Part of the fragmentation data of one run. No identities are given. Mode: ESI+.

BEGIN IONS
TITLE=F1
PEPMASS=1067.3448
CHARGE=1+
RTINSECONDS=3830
430.252 424
438.455 292
456.310 278
481.442 230
541.459 273
610.127 266
635.471 239
699.737 251
708.703 227
756.552 272
758.199 301
823.959 336
848.804 302
877.705 244
879.963 495
880.836 525
936.232 255
950.194 360
956.082 286
979.785 268
988.057 322
995.499 335
1006.983 410
1008.916 278
1011.913 856
1023.765 355
1034.980 472
1049.843 999
END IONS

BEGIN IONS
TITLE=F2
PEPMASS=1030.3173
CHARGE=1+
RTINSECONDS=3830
163.060 50
223.064 58
225.060 33
237.079 999
238.079 389
239.076 383
240.076 62
311.097 49
312.096 34
313.096 36
END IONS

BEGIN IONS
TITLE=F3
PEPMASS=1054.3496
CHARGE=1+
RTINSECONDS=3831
347.281 34
429.264 36
752.207 37
772.415 63
908.076 30
977.300 52
978.290 999
1019.235 40
1038.097 183
END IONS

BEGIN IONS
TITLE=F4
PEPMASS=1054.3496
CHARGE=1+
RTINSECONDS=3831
237.209 33
606.453 38
772.783 32
875.296 43
976.714 291
977.367 999
1022.437 65
1036.302 103
END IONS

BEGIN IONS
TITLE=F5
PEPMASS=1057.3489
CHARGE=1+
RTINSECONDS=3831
239.058 35
253.209 40
265.060 35
429.154 31
502.811 34
649.562 31
684.165 41
756.423 87
758.136 31
913.165 58
972.502 40
978.077 97
980.230 999
984.157 33
997.790 127
998.923 36
1012.850 51
1025.252 35
1027.898 32
1038.930 204
1040.031 60
END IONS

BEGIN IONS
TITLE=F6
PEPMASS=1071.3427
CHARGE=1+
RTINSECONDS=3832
267.945 192
322.099 74
341.172 192
342.194 103
356.181 91
371.130 999
429.270 582
445.272 82
445.978 228
503.198 314
519.233 155
520.372 150
534.034 103
600.374 150
608.388 150
652.426 78
762.616 77
791.911 97
829.783 114
979.342 402
994.562 500
997.161 90
1000.146 295
1007.863 110
1011.029 149
1022.691 241
1053.617 178
1054.918 248
END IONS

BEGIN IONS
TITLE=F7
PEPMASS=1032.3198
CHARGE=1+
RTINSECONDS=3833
163.062 72
221.074 31
223.062 70
225.060 35
237.079 999
238.079 529
239.075 769
240.076 205
241.073 94
283.050 41
311.097 43
313.094 60
340.204 30
562.220 36
585.094 32
797.977 30
821.373 35
965.330 31
END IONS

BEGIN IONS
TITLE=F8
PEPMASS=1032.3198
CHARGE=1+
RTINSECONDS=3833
237.040 41
239.045 36
982.428 121
983.305 999
983.965 47
END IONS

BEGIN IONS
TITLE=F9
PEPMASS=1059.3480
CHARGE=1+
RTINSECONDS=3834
239.154 117
389.429 50
430.187 70
453.451 64
465.361 55
489.865 73
594.256 54
661.603 81
679.755 63
760.230 98
797.002 56
813.537 70
844.877 50
869.994 70
882.039 55
946.718 54
950.099 105
964.210 52
978.173 74
981.734 237
982.367 999
998.502 113
1003.692 55
1006.132 78
1010.358 69
1027.707 87
1041.054 330
1041.855 146
END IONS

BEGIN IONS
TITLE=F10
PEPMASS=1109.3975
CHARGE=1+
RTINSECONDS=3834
473.337 466
501.253 234
519.099 445
528.544 394
562.965 295
673.824 307
756.847 412
778.872 276
784.793 256
812.284 645
824.822 245
835.755 261
853.878 256
879.650 310
883.821 360
893.820 271
901.014 262
903.053 363
970.901 332
994.955 389
1034.297 232
1048.164 615
1050.075 241
1050.775 237
1051.873 697
1075.978 308
1092.029 999
1093.083 526
END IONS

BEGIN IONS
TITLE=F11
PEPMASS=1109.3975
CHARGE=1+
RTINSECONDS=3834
399.257 274
485.263 293
533.462 615
543.382 429
739.352 269
741.363 386
758.904 326
804.994 396
806.603 261
809.849 411
837.000 597
855.364 376
887.784 309
909.891 265
937.662 303
945.636 286
978.035 293
990.932 254
1010.210 364
1023.411 321
1048.057 487
1049.715 996
1073.442 393
1077.971 298
1089.967 279
1090.935 887
1091.986 999
1107.546 299
END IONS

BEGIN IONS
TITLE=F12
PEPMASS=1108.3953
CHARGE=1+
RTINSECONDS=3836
351.429 139
359.280 184
543.500 157
623.463 175
753.618 161
770.735 200
777.037 254
823.733 216
835.819 431
836.793 352
841.340 154
879.721 140
886.816 154
922.622 214
924.009 192
962.021 172
984.891 300
991.686 235
1013.490 136
1033.011 203
1048.140 340
1049.083 265
1049.898 180
1051.981 179
1074.748 143
1090.195 999
1091.057 592
1091.819 290
END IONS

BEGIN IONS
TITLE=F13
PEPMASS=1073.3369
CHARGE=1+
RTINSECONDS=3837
267.022 781
282.048 680
283.138 224
341.116 346
342.082 435
355.123 999
356.106 616
357.170 339
358.266 368
371.312 317
373.168 497
429.165 542
430.222 830
431.295 339
445.203 643
447.238 470
504.110 367
505.302 438
684.215 326
911.699 294
996.270 260
1013.116 536
1024.424 709
1041.367 385
1043.283 454
1055.327 755
1056.003 769
1057.961 367
END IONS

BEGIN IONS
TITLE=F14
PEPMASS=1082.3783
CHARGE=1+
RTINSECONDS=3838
431.437 255
459.021 206
577.343 90
634.155 91
758.895 101
773.125 134
809.864 146
810.827 218
813.534 149
826.546 94
835.857 229
880.046 111
920.796 103
922.784 198
995.029 124
997.788 98
1007.567 91
1021.914 345
1022.919 420
1024.020 226
1026.531 103
1038.179 108
1047.469 190
1050.361 101
1054.244 124
1064.226 999
1064.933 572
1065.632 209
END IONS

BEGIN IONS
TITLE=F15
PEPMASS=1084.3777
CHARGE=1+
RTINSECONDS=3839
429.196 110
430.465 112
775.611 269
824.849 218
837.897 129
839.076 132
863.233 169
865.899 121
896.771 129
930.938 202
944.680 168
961.087 128
981.977 177
999.979 140
1007.457 374
1010.153 180
1022.829 167
1024.032 313
1024.973 333
1025.911 230
1027.047 116
1040.053 140
1048.581 201
1052.583 442
1053.383 126
1066.186 999
1066.963 683
1067.887 203
END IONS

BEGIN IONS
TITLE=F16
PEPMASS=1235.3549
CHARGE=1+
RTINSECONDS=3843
429.213 494
430.046 107
503.253 164
504.054 108
518.452 119
598.170 153
608.786 130
617.312 128
667.690 133
778.404 126
885.936 135
933.925 244
951.153 119
973.891 120
986.518 124
1088.122 107
1125.861 193
1164.026 227
1176.003 416
1177.032 232
1178.515 150
1180.733 163
1185.340 112
1186.653 281
1187.377 691
1201.376 387
1218.113 999
1219.192 327
END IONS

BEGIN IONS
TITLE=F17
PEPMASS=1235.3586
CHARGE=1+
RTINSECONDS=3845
267.014 65
325.012 111
355.234 123
429.175 241
430.136 288
445.318 56
503.208 158
504.093 44
550.499 159
652.134 128
838.574 165
1022.237 155
1064.477 137
1105.189 164
1184.822 192
1186.087 999
1200.512 178
END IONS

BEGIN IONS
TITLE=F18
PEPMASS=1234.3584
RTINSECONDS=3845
281.225 221
341.080 182
354.937 124
371.392 91
429.102 423
447.274 69
475.083 200
501.783 42
503.145 442
514.677 105
673.358 86
741.359 106
785.487 139
844.578 49
889.208 137
994.343 259
1054.349 117
1114.937 77
1152.458 78
1174.822 111
1185.220 999
1198.548 124
1199.450 331
1215.488 139
1216.488 150
END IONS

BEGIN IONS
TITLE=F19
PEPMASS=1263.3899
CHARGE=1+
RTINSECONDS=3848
267.019 345
267.852 189
269.004 115
281.039 205
282.026 200
340.939 182
341.966 75
342.946 95
354.261 77
355.035 952
371.267 335
429.092 999
430.112 309
431.102 377
445.318 194
475.134 211
503.198 126
504.346 143
505.338 329
787.895 192
947.771 191
965.671 240
1103.985 269
1186.427 212
1187.252 575
1200.257 113
1201.272 318
1206.575 415
END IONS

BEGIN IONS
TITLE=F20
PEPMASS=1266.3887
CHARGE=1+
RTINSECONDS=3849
269.030 229
281.159 324
282.043 284
295.115 160
341.016 184
355.159 457
356.083 362
356.875 260
429.104 382
431.198 999
432.112 242
448.070 265
449.502 155
503.229 196
505.207 217
577.918 256
640.535 286
832.545 153
919.881 224
1084.835 331
1172.905 207
1189.464 460
1192.344 175
1203.476 768
1220.553 170
1232.312 175
1236.542 184
1248.057 253
END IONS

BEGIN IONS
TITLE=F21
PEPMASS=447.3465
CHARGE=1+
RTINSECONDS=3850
99.104 165
141.105 713
148.972 51
288.051 32
289.125 999
307.194 307
431.145 60
END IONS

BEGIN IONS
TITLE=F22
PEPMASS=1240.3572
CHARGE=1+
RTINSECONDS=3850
226.005 223
350.132 207
574.924 225
575.486 207
586.829 215
961.508 238
1128.552 226
1221.043 209
1236.702 999
END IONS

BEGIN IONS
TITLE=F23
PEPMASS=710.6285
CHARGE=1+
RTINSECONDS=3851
409.305 39
410.395 101
411.387 56
436.381 40
437.432 51
438.390 45
439.345 57
577.610 122
605.578 48
609.472 32
647.503 59
664.535 99
665.491 999
692.641 78
693.531 85
END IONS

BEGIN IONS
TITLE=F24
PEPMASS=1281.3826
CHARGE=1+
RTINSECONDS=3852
613.239 179
635.557 292
836.740 295
837.714 296
885.470 156
911.381 253
921.861 323
1027.504 181
1043.908 254
1064.271 236
1094.575 247
1133.096 155
1146.551 244
1163.827 233
1177.421 156
1186.314 569
1192.174 319
1196.060 146
1199.656 166
1221.350 738
1222.077 223
1235.174 299
1238.348 176
1246.065 289
1249.913 270
1251.080 669
1263.004 999
1263.972 415
END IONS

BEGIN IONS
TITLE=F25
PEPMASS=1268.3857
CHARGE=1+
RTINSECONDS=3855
355.255 148
356.122 156
357.192 443
371.323 363
372.044 214
430.210 548
431.328 254
432.150 700
505.185 200
629.510 255
712.731 153
731.509 229
772.511 172
876.709 175
921.726 142
1007.672 253
1049.748 167
1086.157 186
1110.111 142
1124.082 455
1125.465 336
1174.835 243
1190.254 152
1205.606 999
1209.750 148
1214.983 348
1250.247 806
1250.918 280
END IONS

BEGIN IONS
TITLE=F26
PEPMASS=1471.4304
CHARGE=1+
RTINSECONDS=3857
599.603 466
600.594 66
625.708 129
648.531 134
821.768 31
847.543 114
854.450 83
855.666 69
873.557 999
875.403 91
880.497 36
881.437 45
897.399 93
899.404 54
1108.892 43
1242.025 35
1415.838 268
1416.750 215
1453.925 43
END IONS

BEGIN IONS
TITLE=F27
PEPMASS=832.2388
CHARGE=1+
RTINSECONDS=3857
149.045 332
167.055 68
184.073 56
221.084 410
225.043 188
239.095 201
266.999 42
281.051 352
285.010 253
299.062 438
341.018 175
344.976 98
355.070 999
359.029 241
400.985 96
415.037 200
418.995 49
429.089 55
END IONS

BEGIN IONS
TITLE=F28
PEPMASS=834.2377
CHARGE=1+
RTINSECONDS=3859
149.045 584
167.055 117
184.073 171
221.084 586
222.084 133
223.080 120
225.043 246
239.095 245
281.051 446
282.052 117
283.049 180
285.009 301
286.010 108
287.007 129
299.062 537
300.062 197
301.058 208
341.017 148
343.015 107
355.070 999
356.070 508
357.068 639
359.028 231
360.029 116
361.026 191
415.037 166
416.037 131
417.035 185
END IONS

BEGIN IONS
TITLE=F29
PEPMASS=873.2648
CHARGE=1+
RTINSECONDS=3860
184.032 114
351.259 64
488.403 68
506.265 146
532.472 59
547.321 65
550.453 72
564.256 75
573.448 73
599.556 597
621.296 71
634.284 62
635.518 60
652.013 59
687.618 199
689.513 62
690.564 75
785.027 74
790.630 97
792.703 66
796.632 126
812.789 196
813.695 999
814.680 516
815.357 83
829.623 154
854.907 193
855.840 76
END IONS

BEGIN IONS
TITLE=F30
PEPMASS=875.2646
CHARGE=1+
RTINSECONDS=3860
491.348 30
506.350 39
576.529 35
601.648 61
688.738 43
692.658 33
733.689 700
734.768 607
751.791 96
752.707 42
769.971 33
815.463 86
824.679 38
831.651 999
832.773 514
856.717 80
857.880 126
END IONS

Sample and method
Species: Mus musculus
Acquired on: LTQ Orbitrap Velos Pro
Sample: time: 4 days; material: lung; method: lipidomics LC-MS/MS positive mode, LTQ Orbitrap Velos Pro
Dataset: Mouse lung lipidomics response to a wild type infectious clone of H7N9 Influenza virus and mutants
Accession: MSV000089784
